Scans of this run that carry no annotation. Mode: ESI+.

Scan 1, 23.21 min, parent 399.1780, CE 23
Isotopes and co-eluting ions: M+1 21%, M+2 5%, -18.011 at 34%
58.954,2;
182.207,2;
182.928,2;
192.146,2;
196.883,2;
399.178,100

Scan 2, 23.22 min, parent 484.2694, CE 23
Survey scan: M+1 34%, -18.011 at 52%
72.980,40;
128.098,39;
192.894,48;
228.962,57;
313.899,44;
353.204,44;
381.181,41;
443.281,49;
484.275,100

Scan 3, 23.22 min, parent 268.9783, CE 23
72.096,34;
87.993,31;
89.918,31;
95.058,37;
106.016,32;
202.089,59;
228.971,100

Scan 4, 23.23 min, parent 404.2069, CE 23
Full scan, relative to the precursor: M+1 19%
74.874,67;
77.922,74;
89.888,100;
110.077,74;
119.983,72;
222.160,81;
228.971,97;
264.788,79;
285.943,72

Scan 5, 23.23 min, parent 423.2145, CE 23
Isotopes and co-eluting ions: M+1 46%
113.883,6;
136.133,5;
228.957,6;
228.969,9;
351.429,5;
423.214,100

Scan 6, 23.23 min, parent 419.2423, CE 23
82.873,10;
88.978,15;
108.067,12;
118.111,11;
122.134,12;
228.966,100;
307.746,11;
402.878,12

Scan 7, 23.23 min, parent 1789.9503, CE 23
189.863,84;
228.967,100;
433.181,81;
439.514,72;
983.392,68;
1297.102,79

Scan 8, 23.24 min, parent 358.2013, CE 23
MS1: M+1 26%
53.413,54;
62.327,57;
98.386,50;
105.208,76;
111.687,60;
129.574,59;
134.389,63;
180.532,56;
228.967,100;
247.649,61

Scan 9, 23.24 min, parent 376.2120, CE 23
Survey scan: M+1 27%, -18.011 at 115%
78.114,43;
89.917,46;
228.963,100;
230.126,52

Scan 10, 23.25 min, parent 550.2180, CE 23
60.106,71;
61.965,60;
90.166,59;
104.285,62;
112.722,58;
127.749,59;
228.969,100;
328.753,69

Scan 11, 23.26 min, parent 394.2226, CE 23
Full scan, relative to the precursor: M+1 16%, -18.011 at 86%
58.928,53;
60.076,59;
106.014,49;
110.988,48;
114.123,50;
149.858,48;
202.066,100;
228.968,84;
361.949,59

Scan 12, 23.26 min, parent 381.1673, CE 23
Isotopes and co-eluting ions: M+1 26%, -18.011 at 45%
96.873,5;
152.043,5;
193.859,6;
361.443,5;
381.167,100

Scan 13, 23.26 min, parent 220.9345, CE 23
90.977,100;
130.923,21;
159.091,22;
167.042,23;
202.143,19

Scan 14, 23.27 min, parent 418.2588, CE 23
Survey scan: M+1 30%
55.444,83;
79.152,82;
85.855,80;
112.173,84;
159.397,84;
211.654,92;
228.968,98;
266.699,72;
271.662,100;
318.873,90

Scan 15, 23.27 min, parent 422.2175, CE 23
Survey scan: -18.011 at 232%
65.041,69;
108.639,74;
113.286,76;
119.808,68;
123.098,67;
135.814,100;
173.176,69

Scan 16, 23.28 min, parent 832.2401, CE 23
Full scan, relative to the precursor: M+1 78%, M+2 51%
221.085,9;
228.966,14;
239.097,10;
281.052,12;
299.062,27;
355.070,100;
369.120,8;
415.037,14;
429.089,11;
608.733,7

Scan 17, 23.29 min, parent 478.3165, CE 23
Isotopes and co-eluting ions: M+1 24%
84.945,69;
88.962,69;
108.015,85;
228.963,100;
258.903,73;
261.113,64;
305.359,73;
318.745,73;
401.396,93

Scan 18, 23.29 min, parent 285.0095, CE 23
94.092,100;
152.171,83

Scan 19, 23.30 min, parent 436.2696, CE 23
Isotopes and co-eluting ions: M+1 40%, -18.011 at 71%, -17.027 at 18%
51.914,16;
62.000,16;
63.970,15;
77.894,18;
158.976,18;
202.077,100;
226.155,15

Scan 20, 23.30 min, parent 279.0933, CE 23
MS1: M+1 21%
72.984,5;
106.093,5;
118.891,5;
178.915,5;
202.078,36;
203.081,6;
228.970,7;
236.166,5;
279.093,100

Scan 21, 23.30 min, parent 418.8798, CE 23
56.075,19;
78.102,19;
112.971,21;
122.057,20;
202.078,100;
221.195,20;
228.962,52;
268.988,23

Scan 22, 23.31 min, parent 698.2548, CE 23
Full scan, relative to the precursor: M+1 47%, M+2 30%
96.868,26;
105.924,22;
117.964,24;
202.078,100;
216.892,21;
228.965,32;
246.868,21;
295.104,22;
451.472,22;
486.278,21

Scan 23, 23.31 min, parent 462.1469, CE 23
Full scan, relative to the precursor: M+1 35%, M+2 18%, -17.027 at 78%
159.843,23;
202.078,100;
209.147,25;
228.967,35;
443.043,27

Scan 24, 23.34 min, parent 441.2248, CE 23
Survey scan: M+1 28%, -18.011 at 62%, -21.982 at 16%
78.958,4;
157.103,3;
197.810,3;
236.932,3;
257.234,3;
308.818,3;
395.037,4;
427.086,4;
430.193,5;
441.224,100

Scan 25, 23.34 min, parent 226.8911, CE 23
61.007,56;
73.992,57;
116.041,63;
201.082,57;
226.891,100

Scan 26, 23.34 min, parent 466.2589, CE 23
82.021,59;
163.071,69;
228.964,100;
258.774,67

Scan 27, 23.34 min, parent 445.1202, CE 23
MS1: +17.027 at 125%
228.973,71;
285.034,63;
334.674,59;
359.028,100;
421.655,70

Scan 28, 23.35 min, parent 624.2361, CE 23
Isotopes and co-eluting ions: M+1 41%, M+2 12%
228.966,100;
339.098,74;
356.360,69;
438.433,65;
528.855,62;
616.036,64

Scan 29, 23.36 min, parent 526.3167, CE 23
71.976,93;
113.948,86;
188.802,83;
200.989,86;
222.999,89;
412.150,100;
502.842,95

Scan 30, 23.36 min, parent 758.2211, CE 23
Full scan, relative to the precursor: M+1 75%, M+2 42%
149.045,9;
221.085,18;
239.095,18;
281.051,35;
299.062,100;
355.070,39;
359.029,38;
415.038,39;
429.087,59;
503.108,52

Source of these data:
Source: Homo sapiens
Acquired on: Thermo Orbitrap Exploris 240
Time: 48 hours post infection
Treatment: mock infection
Strain: HFF-hTERT fibroblasts
Material: cultured fibroblast cells
Sample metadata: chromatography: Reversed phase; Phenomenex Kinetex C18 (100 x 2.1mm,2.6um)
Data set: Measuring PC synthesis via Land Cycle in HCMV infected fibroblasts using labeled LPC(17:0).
